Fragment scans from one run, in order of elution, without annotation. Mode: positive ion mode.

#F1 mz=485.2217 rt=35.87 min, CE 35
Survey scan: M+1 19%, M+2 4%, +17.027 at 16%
# peak_mz|Relative
476.8597|48
469.3680|47
468.3601|1000
462.8114|63
450.4025|146
432.0319|59
360.2420|48
357.2341|170
340.1358|76
339.0326|225
322.8538|51
321.9028|168
320.9271|260
306.0839|76
305.0825|58
295.8913|58
286.3093|50
265.3264|73
170.0614|135
151.9625|97
146.8986|118
145.0411|48

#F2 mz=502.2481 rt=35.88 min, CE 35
# peak_mz|Relative
492.8513|260
487.7485|142
485.3675|172
484.4046|1000
483.4842|425
474.4797|98
472.4154|176
458.0590|133
454.3578|103
445.5229|128
432.9619|116
428.3349|384
427.3206|293
424.4858|116
414.0775|220
409.1648|115
399.1993|274
369.2152|134
361.2408|144
340.2086|273
338.1702|113
309.1952|98

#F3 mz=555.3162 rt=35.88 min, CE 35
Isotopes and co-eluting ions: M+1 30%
# peak_mz|Relative
538.4196|125
537.4869|287
306.2454|212
305.2322|1000
235.1198|42
234.0663|332
177.1115|36

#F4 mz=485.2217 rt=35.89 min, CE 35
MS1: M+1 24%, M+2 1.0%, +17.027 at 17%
# peak_mz|Relative
470.0974|49
467.2129|374
466.1005|123
449.4010|26
439.1407|27
351.1287|39
338.9269|862
322.7867|65
322.1291|108
320.8565|1000
309.0861|287
308.3807|209
305.0390|254
302.8695|115
291.0364|26
287.0334|26
284.7120|31
162.9004|199
159.0636|32
146.9039|425
144.9139|59
140.9038|27

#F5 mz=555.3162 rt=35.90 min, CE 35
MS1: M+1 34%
# peak_mz|Relative
538.4184|126
537.4518|291
306.2179|203
305.2405|1000
235.2004|41
234.1444|261
177.0056|41

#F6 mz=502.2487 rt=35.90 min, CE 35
# peak_mz|Relative
494.2151|114
493.4674|240
492.6639|172
485.5396|106
484.4314|1000
483.4339|196
480.0952|127
473.7565|168
472.5663|81
466.1151|131
456.2531|71
427.1171|174
416.8521|79
415.7221|76
389.3163|76
379.2490|88
373.3112|160
371.1894|73
355.1942|113
352.6867|75
305.3326|98
195.1320|122

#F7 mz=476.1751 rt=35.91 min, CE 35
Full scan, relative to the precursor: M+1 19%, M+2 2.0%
# peak_mz|Relative
459.2640|182
458.3018|203
345.2355|123
327.7928|180
326.9424|466
326.1521|155
312.1402|190
310.0864|240
308.9774|413
297.1404|141
295.1931|107
280.1550|630
279.0929|1000
208.1103|204
207.0582|319
190.0967|114
188.9683|151
165.9539|212
164.9377|587
149.9789|108
147.9055|131
146.9952|475

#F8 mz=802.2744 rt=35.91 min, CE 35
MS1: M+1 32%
# peak_mz|Relative
789.2269|316
784.5912|524
766.0554|646
758.4041|424
742.0155|274
741.1993|616
717.5314|1000
713.6353|146
706.2916|421
695.8186|196
670.1000|222
637.5203|154
620.1887|202
572.3746|154
537.8298|372
487.4178|468
486.0280|194
484.2153|250
465.3475|227
464.1937|355
448.9487|526
442.7953|250

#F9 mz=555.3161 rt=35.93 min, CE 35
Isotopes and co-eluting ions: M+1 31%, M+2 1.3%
# peak_mz|Relative
538.5508|148
537.4354|298
306.2397|217
305.1934|1000
235.0913|52
234.1176|273
233.2046|22
177.1072|35

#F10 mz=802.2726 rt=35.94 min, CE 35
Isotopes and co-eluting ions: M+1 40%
# peak_mz|Relative
791.6550|336
784.4258|322
783.5393|632
772.4795|928
769.8230|548
757.9040|1000
748.3404|303
740.4233|724
737.3018|668
719.6888|598
715.2338|217
638.4905|441
626.5335|864
602.9874|192
557.1163|981
513.5749|426
481.1852|301
477.9833|241
396.1204|240
385.2475|299
302.2238|346
300.9948|374

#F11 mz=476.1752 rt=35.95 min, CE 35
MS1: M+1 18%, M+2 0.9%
# peak_mz|Relative
459.2869|222
458.3455|224
345.1268|151
344.0992|125
327.8384|293
326.8276|458
312.1845|151
310.1109|256
309.1985|337
298.0371|145
297.0787|146
295.0716|142
280.0645|751
279.0031|1000
262.1279|143
208.0799|179
207.0987|271
188.9841|331
166.0504|434
165.0567|664
148.0737|248
147.0802|435

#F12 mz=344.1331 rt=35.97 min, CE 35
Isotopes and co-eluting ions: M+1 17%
# peak_mz|Relative
327.1745|26
326.3459|23
310.0648|42
309.0923|134
280.1241|17
182.9596|18
181.9975|74
180.0649|126
166.0331|167
164.9902|1000
148.0087|121
147.0008|632
119.0156|12

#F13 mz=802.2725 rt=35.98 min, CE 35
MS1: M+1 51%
# peak_mz|Relative
784.2208|1000
781.2377|454
770.3176|253
748.8758|355
740.6179|260
736.3176|355
734.7693|227
710.9597|510
667.2354|311
652.4807|465
628.2438|252
623.0045|223
622.3044|350
612.2540|259
604.3287|472
548.2374|485
509.8796|304
497.5001|333
490.4013|205
485.3703|305
315.2148|266
249.1569|244

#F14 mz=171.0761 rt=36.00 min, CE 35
# peak_mz|Relative
156.1972|25
154.0800|78
153.0365|321
142.9873|131
140.9111|12
139.0228|34
135.0334|52
129.9280|1000
128.8959|74
127.1343|18
125.9918|36
125.1253|32
113.9413|19
112.9810|30
111.9304|15
111.0308|27
109.0931|18
97.0646|13
88.9608|367
76.9910|13
71.9523|33
70.9881|14

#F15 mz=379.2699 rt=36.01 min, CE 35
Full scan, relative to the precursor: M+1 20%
# peak_mz|Relative
362.3675|28
361.2982|242
308.3100|18
305.3246|1000
245.1831|47
234.0732|40
233.1167|26
129.1372|225
112.1404|52

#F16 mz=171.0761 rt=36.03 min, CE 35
# peak_mz|Relative
156.0040|45
154.1541|55
152.9821|297
143.0254|128
139.1624|10
135.0815|20
130.0131|1000
125.9232|22
125.0091|41
114.9848|18
109.0580|48
107.0312|18
100.9071|11
96.9823|19
89.0095|326
76.9919|12
72.0389|49

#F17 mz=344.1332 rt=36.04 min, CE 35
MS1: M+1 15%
# peak_mz|Relative
327.2210|18
310.0796|49
308.9351|187
182.9685|18
181.8322|119
180.0189|121
166.0011|195
164.9551|1000
148.0718|135
146.9877|640
119.0394|11

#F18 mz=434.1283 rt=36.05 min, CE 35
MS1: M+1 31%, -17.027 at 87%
# peak_mz|Relative
416.8787|797
416.1220|394
415.2589|200
398.9445|462
389.3493|48
387.3737|56
380.9110|1000
379.2617|35
374.1844|26
373.2194|32
371.2939|28
369.8997|30
363.1422|296
302.1870|23
294.9876|34
277.1528|30
271.0203|39
259.1876|24
249.0175|294
231.1551|154
222.1685|25
169.0511|50

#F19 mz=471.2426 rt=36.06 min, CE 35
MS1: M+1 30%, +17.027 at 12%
# peak_mz|Relative
463.0483|254
462.0811|185
453.2896|581
452.3779|163
449.2868|121
435.1647|137
427.0779|91
425.2954|163
406.1964|119
399.1959|99
383.3574|112
377.2716|86
342.2303|95
338.9191|1000
334.1852|86
324.2819|133
309.0383|191
282.1655|88
177.0112|832
168.9682|77
159.1508|177
141.0852|113

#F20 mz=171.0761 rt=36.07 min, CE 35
# peak_mz|Relative
156.0215|27
154.1269|79
153.0909|222
142.9519|111
135.0669|26
129.8779|1000
127.0118|13
125.9381|38
125.1386|22
114.0513|10
109.0564|46
106.9631|17
88.9963|323
87.9861|47
76.9733|13
72.0518|22

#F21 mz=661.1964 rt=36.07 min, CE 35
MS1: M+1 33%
# peak_mz|Relative
643.2809|250
642.3784|450
624.6596|269
617.4293|249
616.3266|210
601.1033|69
585.5161|219
572.5865|71
514.3097|86
484.9926|129
467.1954|83
449.1961|250
431.0645|122
429.1183|77
347.3585|70
340.9540|116
326.6917|125
322.3068|86
285.3519|155
237.1577|1000
229.0710|100
201.1109|80

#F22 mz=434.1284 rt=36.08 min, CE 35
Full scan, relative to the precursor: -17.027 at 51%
# peak_mz|Relative
415.8543|57
415.2282|180
412.3984|71
411.4655|162
399.2403|259
397.1334|25
389.2982|46
387.1219|33
380.8792|1000
379.1175|20
363.0475|333
303.2957|20
302.2794|23
294.8193|32
277.0979|39
271.1883|44
259.0718|52
248.9537|274
230.9195|288
213.0006|40
168.9331|75
126.9493|24

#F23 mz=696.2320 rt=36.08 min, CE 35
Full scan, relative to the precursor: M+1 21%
# peak_mz|Relative
687.5724|109
685.7532|46
678.2842|153
677.2391|110
665.1406|46
661.1796|1000
660.4896|339
650.7950|62
636.3445|47
631.8549|95
598.5665|55
592.1953|54
550.7770|65
549.3845|50
533.3922|71
519.6053|88
484.7239|37
466.7252|58
389.1266|55
386.2379|38
366.3379|37
237.1152|139

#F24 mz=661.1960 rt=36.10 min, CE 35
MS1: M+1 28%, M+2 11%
# peak_mz|Relative
648.8839|134
643.3992|268
642.4094|177
634.4460|94
628.2192|92
625.6403|88
607.6222|77
545.4246|145
531.0482|91
528.3168|107
517.0587|125
499.3900|78
497.3857|67
485.1215|66
484.4443|80
449.1634|115
431.3795|83
396.1037|66
322.3431|104
279.1216|87
237.1393|1000
216.0933|56

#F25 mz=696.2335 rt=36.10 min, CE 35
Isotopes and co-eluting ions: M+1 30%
# peak_mz|Relative
684.0351|125
679.6831|47
678.2577|154
677.1661|110
672.8375|57
663.5696|57
661.0893|1000
659.8976|67
642.6545|64
640.6013|48
580.2768|39
533.6627|45
530.8546|35
513.1634|53
484.9915|206
471.5007|50
467.3096|56
442.3787|49
431.2250|47
391.4059|32
384.1373|48
237.1231|114

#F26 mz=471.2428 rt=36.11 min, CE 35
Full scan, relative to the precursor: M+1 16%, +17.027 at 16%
# peak_mz|Relative
453.4052|1000
452.3107|127
447.0249|155
434.9872|91
426.7631|231
425.1542|248
399.2564|171
384.8064|131
383.3755|278
382.4270|156
381.1335|94
368.2748|112
339.1289|550
309.2858|142
307.8414|80
303.0663|141
295.1202|104
290.8900|83
290.2244|140
234.9585|186
176.8888|707
159.1100|99

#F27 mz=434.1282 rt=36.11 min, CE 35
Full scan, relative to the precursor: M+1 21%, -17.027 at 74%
# peak_mz|Relative
416.9121|583
416.2909|741
415.3243|250
402.2395|37
399.1162|383
398.4830|193
397.2545|36
389.3138|97
388.3072|28
387.2244|38
381.0320|1000
380.3861|250
370.1159|50
363.1243|340
277.2383|63
271.0488|60
255.0964|32
248.9493|386
231.1206|241
213.0100|50
168.9690|94
126.8588|31

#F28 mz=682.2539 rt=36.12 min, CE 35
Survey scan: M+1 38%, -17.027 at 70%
# peak_mz|Relative
664.5825|1000
663.7925|628
647.1483|163
638.4571|204
637.4138|227
631.9386|145
613.0228|139
602.8391|165
600.2037|448
553.1708|330
540.7314|142
507.5660|131
502.9301|507
502.2922|344
466.3759|268
455.3315|265
437.5004|388
432.3557|134
355.2686|137
340.9474|492
340.2537|402
308.1002|276

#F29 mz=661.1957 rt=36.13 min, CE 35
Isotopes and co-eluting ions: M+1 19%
# peak_mz|Relative
643.3534|466
642.2903|413
625.4611|86
624.2300|68
598.3165|172
589.3259|93
528.5482|62
526.3173|61
510.3483|65
498.4947|80
485.1525|135
467.3455|72
455.1370|65
449.4019|98
431.7277|87
375.4445|67
322.3067|130
305.1029|67
291.0978|61
237.1766|1000
204.9615|69
200.9995|83

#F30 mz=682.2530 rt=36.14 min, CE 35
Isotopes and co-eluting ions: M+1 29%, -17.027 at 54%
# peak_mz|Relative
669.6297|207
664.9752|172
664.2444|722
653.5720|179
648.7419|166
646.1088|153
638.3387|139
613.8394|241
612.4335|335
607.2841|258
553.7538|135
552.2503|135
550.5101|348
503.0676|170
502.2789|1000
500.1972|248
469.3124|140
463.2365|147
458.3734|276
374.8420|185
340.9684|619
325.0353|248

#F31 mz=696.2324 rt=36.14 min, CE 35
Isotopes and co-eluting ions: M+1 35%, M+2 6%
# peak_mz|Relative
678.4489|85
677.5663|168
661.1509|1000
659.8285|26
642.6101|38
625.4194|30
622.8886|25
621.2076|26
567.2810|25
519.5967|39
518.8946|32
513.9625|25
485.3085|42
484.7035|25
479.1437|25
467.2634|31
466.5488|144
381.1158|26
370.8116|26
279.1962|35
250.8778|38
236.9700|119

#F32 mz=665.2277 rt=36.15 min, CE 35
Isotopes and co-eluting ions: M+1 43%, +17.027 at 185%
# peak_mz|Relative
655.4517|79
647.3682|302
646.3983|117
622.2950|128
605.5613|136
600.8350|94
557.2128|84
549.2042|125
536.4538|70
533.3980|70
521.3224|109
518.5773|128
509.2135|132
503.1078|1000
501.9227|168
492.4572|118
488.8906|76
442.8917|88
368.4055|83
309.1041|72
295.9658|83
216.9147|85

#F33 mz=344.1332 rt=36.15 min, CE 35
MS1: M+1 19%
# peak_mz|Relative
327.0816|18
326.3357|21
310.1398|33
309.0099|145
308.3123|33
182.9772|12
181.9596|80
181.1389|17
180.0201|114
166.0846|151
164.9816|1000
148.0030|102
146.9757|625
118.9517|17

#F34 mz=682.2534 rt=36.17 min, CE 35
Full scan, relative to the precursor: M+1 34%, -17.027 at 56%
# peak_mz|Relative
670.6475|170
664.4637|1000
663.5958|427
646.1592|298
644.5045|276
624.1113|97
552.9703|129
537.6078|148
529.1608|174
514.5065|140
506.0870|230
502.5886|334
500.9794|117
494.2904|125
487.1666|106
484.7228|107
359.2448|130
344.3869|101
340.9026|548
325.0146|159
317.8680|112
308.3322|99

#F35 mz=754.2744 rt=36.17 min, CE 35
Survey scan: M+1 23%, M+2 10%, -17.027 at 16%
# peak_mz|Relative
736.3691|422
735.5204|168
719.1417|287
708.6844|168
645.4267|321
634.2665|214
583.6888|155
574.8509|330
556.8889|380
539.1336|340
471.3777|287
411.0988|920
410.4778|317
395.0861|290
393.0710|1000
377.4341|178
374.7885|238
351.0392|216
308.8567|182
255.3205|173
248.9039|445
231.0672|355

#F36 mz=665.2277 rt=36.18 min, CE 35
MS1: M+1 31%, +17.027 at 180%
# peak_mz|Relative
647.2336|1000
646.4300|459
633.5239|204
626.9550|430
621.4008|641
619.2951|536
611.4678|261
563.5023|348
552.1614|166
545.3611|302
536.1603|175
535.1974|186
503.0446|970
501.8989|294
476.5481|202
455.3624|170
444.0399|160
425.2178|166
422.9344|297
414.4214|170
369.3883|339
289.0496|186

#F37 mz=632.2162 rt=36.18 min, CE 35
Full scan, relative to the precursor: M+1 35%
# peak_mz|Relative
614.3981|1000
613.3355|398
588.5153|200
587.2545|507
525.3303|291
498.5871|214
497.9031|348
495.2957|172
484.4091|184
481.1420|188
480.2277|302
471.2026|306
470.3366|265
459.4568|213
457.2218|283
453.0872|173
452.3849|335
451.2709|174
428.2303|157
402.8697|153
399.0369|178
313.0627|786

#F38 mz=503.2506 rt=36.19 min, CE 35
# peak_mz|Relative
490.9871|17
486.2602|21
485.2359|1000
484.4980|128
471.3472|26
467.2196|437
457.0555|24
450.3061|15
449.4452|18
445.4694|14
430.2896|19
421.9904|18
416.7043|14
415.2482|34
374.0492|17
371.4376|27
341.2499|136
335.1526|19
323.3763|23
281.1220|15
271.2059|23
170.2028|17

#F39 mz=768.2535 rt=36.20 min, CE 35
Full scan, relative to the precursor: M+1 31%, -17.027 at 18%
# peak_mz|Relative
750.6176|133
739.6820|67
732.9834|61
731.5781|114
673.7189|99
637.5302|53
635.4440|83
571.3621|151
570.7545|105
552.9143|103
426.9319|80
410.8457|1000
409.1326|56
392.9032|971
390.8683|182
374.9650|236
357.1007|60
305.3085|67
287.0986|78
269.1639|71
248.9698|209
231.1070|199

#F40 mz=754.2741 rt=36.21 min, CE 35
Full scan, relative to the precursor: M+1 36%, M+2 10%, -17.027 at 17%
# peak_mz|Relative
736.8021|183
723.2526|236
718.9368|641
714.5535|120
689.4891|114
668.2022|115
583.5777|135
570.4310|174
557.4240|186
556.7947|286
539.1677|538
521.4272|161
453.3715|234
411.0077|1000
395.4085|214
392.8511|526
376.8728|236
375.1481|257
341.3591|263
273.2089|159
271.1221|116
231.1591|376

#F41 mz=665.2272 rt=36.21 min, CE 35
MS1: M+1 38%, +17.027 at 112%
# peak_mz|Relative
656.1282|370
648.6385|230
646.8720|143
646.1735|332
643.4970|230
621.2866|187
583.9227|302
574.6191|553
566.4176|145
545.3019|236
535.2496|317
526.8224|149
525.2895|401
503.1755|1000
489.7263|118
489.0822|258
479.4018|237
460.5215|135
414.3879|336
367.9872|128
320.3129|240
191.1673|123

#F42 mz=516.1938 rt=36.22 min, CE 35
# peak_mz|Relative
498.3718|26
497.5010|29
472.2703|1000
455.2948|162
443.2213|509
429.4618|17
428.2095|19
424.9492|195
407.0156|193
406.2809|32
388.9926|101
387.2385|127
370.9871|19
354.2991|50
320.7219|29
310.2095|191
305.0817|83
303.1299|24
292.2524|142
275.2778|34
249.0273|89
230.9639|108

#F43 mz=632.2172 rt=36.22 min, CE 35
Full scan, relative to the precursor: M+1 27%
# peak_mz|Relative
614.2259|603
613.2220|170
610.6428|134
588.8188|162
550.0328|190
545.8181|122
499.1079|269
495.3427|303
485.2544|127
480.5098|275
479.8350|165
470.1943|347
469.3122|366
460.7042|169
453.0413|670
452.2415|221
446.8323|289
402.8495|123
399.0896|439
371.1831|121
313.1035|1000
276.3277|223

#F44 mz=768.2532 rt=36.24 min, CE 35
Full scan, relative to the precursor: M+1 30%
# peak_mz|Relative
750.4174|58
732.9280|41
731.9579|33
644.6675|36
571.2438|86
570.5635|40
552.8564|101
535.3151|34
411.0066|874
410.3628|135
409.0826|79
408.1315|40
392.9532|1000
391.0802|115
375.1293|202
373.1401|39
356.9873|117
322.7578|35
269.0913|49
252.9870|44
248.9071|121
230.8901|362

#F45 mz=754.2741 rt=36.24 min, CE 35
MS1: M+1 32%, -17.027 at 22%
# peak_mz|Relative
741.4891|152
736.5186|250
722.3193|102
709.7106|112
698.8615|469
574.3120|336
572.7282|141
568.4667|121
556.8654|442
538.7836|203
532.2820|187
471.4099|227
456.4062|114
410.7952|1000
395.3093|354
392.9995|371
377.1377|470
375.3433|112
374.1479|249
255.2407|164
248.8807|119
231.0964|561

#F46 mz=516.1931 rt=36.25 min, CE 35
# peak_mz|Relative
498.3420|39
472.3104|1000
455.2993|131
443.2791|424
436.3432|23
429.3913|29
424.7872|327
406.9210|274
389.1553|112
387.2917|101
354.2993|73
337.1302|22
310.1975|215
304.8400|161
302.8611|51
292.3302|127
287.1738|28
283.1730|38
275.2315|47
248.9977|74
248.3053|26
231.0010|150

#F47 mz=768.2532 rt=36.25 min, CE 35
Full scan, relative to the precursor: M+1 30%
# peak_mz|Relative
751.4020|82
732.7733|97
636.7634|44
606.3186|58
573.3057|50
571.9753|57
553.1417|73
475.2090|45
430.2914|42
412.0457|495
410.8712|1000
409.2927|54
393.8918|388
392.8342|904
391.1025|130
357.1378|175
349.1264|78
248.9060|188
242.2307|41
232.0392|55
231.1035|256
224.8371|47

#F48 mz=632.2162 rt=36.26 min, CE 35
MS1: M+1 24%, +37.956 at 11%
# peak_mz|Relative
614.4352|889
613.4536|638
570.8513|216
542.3646|156
526.3324|129
510.9286|200
498.3074|650
497.4993|221
480.2041|327
471.2720|228
470.4901|234
456.8914|182
452.9648|1000
451.2892|144
371.2264|153
365.2599|246
313.0204|769
286.2733|147
276.8288|138
271.3279|189
253.1476|228
231.1852|174

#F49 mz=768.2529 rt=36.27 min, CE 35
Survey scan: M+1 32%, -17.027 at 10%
# peak_mz|Relative
749.5222|61
733.0993|136
571.3748|71
570.6731|232
553.1147|71
535.1542|80
411.0817|958
410.3457|181
409.0773|47
393.0258|1000
392.2178|156
390.8774|212
374.8725|482
373.1530|80
357.1782|137
338.8937|71
305.3130|92
287.2034|83
269.1755|48
252.9994|59
249.0722|99
231.0492|276

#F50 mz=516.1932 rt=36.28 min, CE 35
# peak_mz|Relative
498.2335|36
472.3388|1000
455.3359|113
443.2544|499
425.0373|308
424.3704|71
407.0687|283
406.2061|52
389.1541|138
387.3303|120
354.2664|76
336.9827|38
320.7906|27
310.1918|205
305.0557|169
303.1121|47
292.1591|137
287.0557|36
283.1625|26
275.1501|54
248.9639|109
231.0353|168

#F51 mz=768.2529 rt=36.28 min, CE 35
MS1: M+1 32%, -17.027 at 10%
# peak_mz|Relative
751.1992|213
739.3427|123
637.2729|82
607.4814|116
572.2514|143
571.4914|203
553.4138|91
412.0712|467
410.9888|1000
410.3094|253
409.1414|250
394.1024|470
393.0140|938
392.0204|102
390.8299|125
376.1891|254
374.8969|600
323.7443|80
253.2326|146
250.0145|80
232.1470|131
231.0648|441

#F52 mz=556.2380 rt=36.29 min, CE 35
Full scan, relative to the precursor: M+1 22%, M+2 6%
# peak_mz|Relative
538.4609|362
537.4354|898
521.1015|10
520.4965|22
503.5063|31
502.8957|13
481.3777|12
359.2163|31
341.2678|240
323.2004|48
322.3279|14
306.3003|177
305.2208|1000
291.2677|29
235.1548|45
234.1068|275
233.2856|53
177.0011|48

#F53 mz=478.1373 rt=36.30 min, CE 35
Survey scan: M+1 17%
# peak_mz|Relative
460.1150|255
442.2875|56
434.2703|292
416.2825|91
398.3517|37
392.2369|220
389.1673|43
374.1379|36
338.1877|33
327.1464|22
320.3349|25
316.1829|117
303.2908|21
272.1387|19
254.0797|36
236.1156|49
230.0230|345
212.0819|1000
184.0487|50
166.0744|104
149.0087|38
141.0379|20

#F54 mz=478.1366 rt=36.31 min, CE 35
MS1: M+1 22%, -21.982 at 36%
# peak_mz|Relative
460.3610|196
459.4191|28
442.2193|67
434.2212|217
416.3020|63
398.2212|64
392.1823|232
389.3331|54
374.2824|35
356.6518|18
338.2707|21
316.2363|87
254.1743|28
236.1042|59
230.0486|301
217.2378|20
212.0103|1000
194.1523|23
184.0176|36
166.0419|121
149.0797|40
141.0134|21

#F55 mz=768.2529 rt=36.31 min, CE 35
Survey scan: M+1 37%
# peak_mz|Relative
725.2730|80
723.9619|87
681.9852|99
637.3959|118
593.2307|69
588.1595|73
571.9720|157
570.7070|219
553.4099|186
535.1049|88
519.2720|63
516.6931|77
411.8620|460
410.9017|1000
393.7245|436
392.7986|978
391.0347|388
374.8232|416
323.1402|108
269.0707|69
248.8876|284
230.9416|644

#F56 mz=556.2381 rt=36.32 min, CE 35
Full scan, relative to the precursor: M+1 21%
# peak_mz|Relative
539.3627|21
538.5303|278
537.4583|838
520.6866|22
512.3029|19
503.2488|39
481.2270|18
361.8196|12
358.7671|40
341.1511|232
323.1280|41
306.3372|137
305.2407|1000
291.2401|28
235.1602|51
234.1748|288
176.9559|58

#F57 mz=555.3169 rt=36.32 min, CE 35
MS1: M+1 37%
# peak_mz|Relative
546.4084|11
538.3155|19
537.4211|979
511.2700|17
509.1802|49
490.5358|11
481.5090|33
473.8707|11
393.2064|13
362.9036|10
333.0816|18
322.2579|27
305.2018|1000
291.2883|24
234.1916|298
233.1564|24
177.0135|42

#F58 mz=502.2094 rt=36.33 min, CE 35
# peak_mz|Relative
485.3696|33
484.2087|1000
466.1966|347
449.2401|13
448.1235|29
420.0948|10

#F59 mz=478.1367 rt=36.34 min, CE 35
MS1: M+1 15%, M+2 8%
# peak_mz|Relative
460.2824|136
459.2825|19
442.3037|63
434.2943|263
416.1997|95
398.3451|43
392.1651|214
389.0543|22
374.2764|46
357.0432|23
320.1742|24
316.2076|63
303.2142|18
272.2245|21
254.0503|36
236.1743|31
230.0961|347
212.0325|1000
184.0527|43
166.0995|125
148.9385|43
141.0949|26

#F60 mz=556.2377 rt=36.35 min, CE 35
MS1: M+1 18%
# peak_mz|Relative
538.4390|240
537.4727|865
520.9727|19
520.1932|12
503.0285|27
482.4216|19
481.3256|17
394.2393|11
358.9424|43
341.1167|179
329.0046|12
323.2253|36
322.1861|28
306.2042|183
305.2217|1000
291.2274|34
235.1134|50
234.1273|321
177.1860|25

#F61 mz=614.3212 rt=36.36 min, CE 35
# peak_mz|Relative
606.6682|151
600.6060|366
596.4651|1000
595.6555|347
578.2503|175
575.1896|201
570.3961|246
540.8638|239
510.9640|247
508.3394|167
493.2369|135
491.3047|207
484.7952|227
475.2247|222
472.3128|207
467.4995|165
452.4272|179
451.3479|304
450.3929|261
399.2625|138
365.7218|211
364.3065|152

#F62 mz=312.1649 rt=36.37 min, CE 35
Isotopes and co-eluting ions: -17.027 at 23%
# peak_mz|Relative
302.9212|16
294.8910|1000
294.2652|156
280.1964|25
277.1007|12
276.1162|16
271.1789|21
270.2758|23
266.0513|55
258.8528|32
252.1843|21
234.2765|13
210.1510|10
183.2242|44
162.9309|91
130.1304|16

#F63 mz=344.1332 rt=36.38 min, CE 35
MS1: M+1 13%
# peak_mz|Relative
326.3716|11
325.7194|29
308.9670|143
308.2558|28
181.9031|86
179.9928|104
164.9583|1000
147.0573|677
118.9592|10

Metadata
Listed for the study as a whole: Petroselinum crispum, blank sample
MS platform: LTQ-FT (Thermo Fisher Scientific)
Sample: tissue: root; treatment: cultivation shelf grown; cultivar: Paramount; organism: Petroselinum crispum
Dataset: LC-MS analysis of parsley
